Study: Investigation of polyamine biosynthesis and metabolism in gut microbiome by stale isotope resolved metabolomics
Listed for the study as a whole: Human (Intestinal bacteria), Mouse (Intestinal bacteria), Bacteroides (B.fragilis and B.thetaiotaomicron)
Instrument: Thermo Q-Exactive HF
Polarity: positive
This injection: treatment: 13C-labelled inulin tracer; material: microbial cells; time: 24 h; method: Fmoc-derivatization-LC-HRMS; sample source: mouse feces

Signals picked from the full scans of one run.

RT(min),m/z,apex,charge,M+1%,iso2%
9.39,270.315,1.8e6,1,20,-
9.39,118.065,1.2e6,-,-,-
9.39,359.164,7.0e5,-,-,-
9.40,130.120,1.6e6,-,-,-
9.40,389.157,1.2e6,1,20,-
9.40,344.164,6.8e5,1,34,-
9.41,453.237,8.4e5,1,32,-
9.41,86.097,4.8e6,-,-,-
9.43,130.199,1.6e6,1,6,-
9.43,130.164,3.8e6,-,-,-
9.43,130.118,1.3e6,-,-,-
9.43,158.081,6.6e5,-,-,-
9.44,302.268,4.8e6,1,21,-
9.44,399.227,1.9e6,-,-,-
9.45,89.060,3.0e6,-,-,-
9.45,310.180,2.3e6,1,25,-
9.45,131.156,2.2e6,-,-,-
9.45,178.077,2.0e6,-,-,-
9.45,112.076,6.1e5,-,-,-
9.45,392.125,2.9e6,1,26,-
9.45,729.313,1.2e6,1,53,-
9.47,81.070,1.8e6,-,-,-
9.49,131.156,2.2e6,-,-,-
9.49,385.211,8.8e5,1,23,-
9.50,127.112,7.9e5,-,-,-
9.51,102.128,4.1e6,-,-,-
9.51,88.112,3.9e6,1,8,-
9.51,89.060,3.7e6,-,-,-
9.51,114.091,2.5e6,-,-,-
9.52,102.128,3.9e6,-,-,-
9.53,130.154,4.6e6,-,-,-
9.53,209.153,1.0e6,1,17,-
9.55,101.060,4.5e6,1,7,-
9.56,116.053,1.9e6,-,-,-
9.57,101.060,4.2e6,1,8,-
9.59,88.112,3.9e6,-,-,-
9.60,85.065,8.2e5,-,-,-
9.60,88.112,4.1e6,-,-,-
9.60,130.164,3.5e6,1,9,-
9.60,130.121,1.3e6,-,-,-
9.61,114.091,2.3e6,-,-,-
9.61,130.199,1.6e6,1,11,-
9.64,102.128,4.3e6,-,-,-
9.65,87.044,6.2e5,-,-,-
9.67,89.060,3.4e6,-,-,-
9.68,104.050,1.6e6,-,-,-
9.68,101.060,4.7e6,-,-,-
9.68,89.060,3.3e6,-,-,-
9.68,130.119,1.5e6,-,-,-
9.69,88.112,4.0e6,-,-,-
9.70,130.167,1.3e6,-,-,-
9.71,104.050,2.0e6,-,-,-
9.71,91.039,1.6e6,-,-,-
9.72,89.060,3.3e6,-,-,-
9.72,302.268,9.0e5,-,-,-
9.73,102.128,4.2e6,-,-,-
9.74,114.091,2.4e6,-,-,-
9.75,88.112,4.1e6,-,-,-
9.76,124.087,6.5e5,-,-,-
9.77,80.050,1.6e6,-,-,-
9.77,306.242,1.3e6,1,22,-
9.78,89.060,3.4e6,1,8,-
9.79,131.156,2.3e6,-,-,-
9.80,102.128,4.1e6,-,-,-
9.80,131.156,2.3e6,-,-,-
9.80,88.112,4.3e6,-,-,-
9.81,114.091,2.4e6,-,-,-
9.81,88.113,3.7e6,-,-,-
9.83,171.138,1.2e6,-,-,-
9.83,88.076,6.1e5,-,-,-
9.85,507.227,8.4e5,-,-,-
9.86,102.128,4.1e6,-,-,-
9.86,200.200,7.6e5,-,-,-
9.89,272.127,7.4e5,1,23,-
9.90,102.128,3.8e6,-,-,-
9.91,88.112,4.0e6,-,-,-
9.91,91.039,1.5e6,-,-,-
9.92,89.060,3.3e6,-,-,-
9.93,88.112,4.0e6,-,-,-
9.93,130.118,1.6e6,-,-,-
9.95,114.091,2.5e6,-,-,-
9.95,130.146,6.5e5,-,-,-
9.95,130.142,6.5e5,-,-,-
9.95,81.070,1.7e6,-,-,-
9.96,102.128,4.0e6,-,-,-
9.97,131.156,2.3e6,-,-,-
9.97,130.199,1.7e6,1,10,-
9.99,540.425,6.9e5,-,-,-
10.00,89.060,3.2e6,-,-,-
10.01,88.112,4.6e6,-,-,-
10.01,468.440,1.4e6,1,30,6
10.01,428.445,1.1e6,1,33,-
10.01,102.128,4.3e6,-,-,-
10.02,80.050,1.7e6,-,-,-
10.05,101.060,3.7e6,-,-,-
10.07,130.199,1.7e6,-,-,-
10.08,99.081,5.2e6,-,-,-
10.08,89.060,3.2e6,-,-,-
10.10,88.112,4.2e6,-,-,-
10.16,88.112,4.1e6,-,-,-
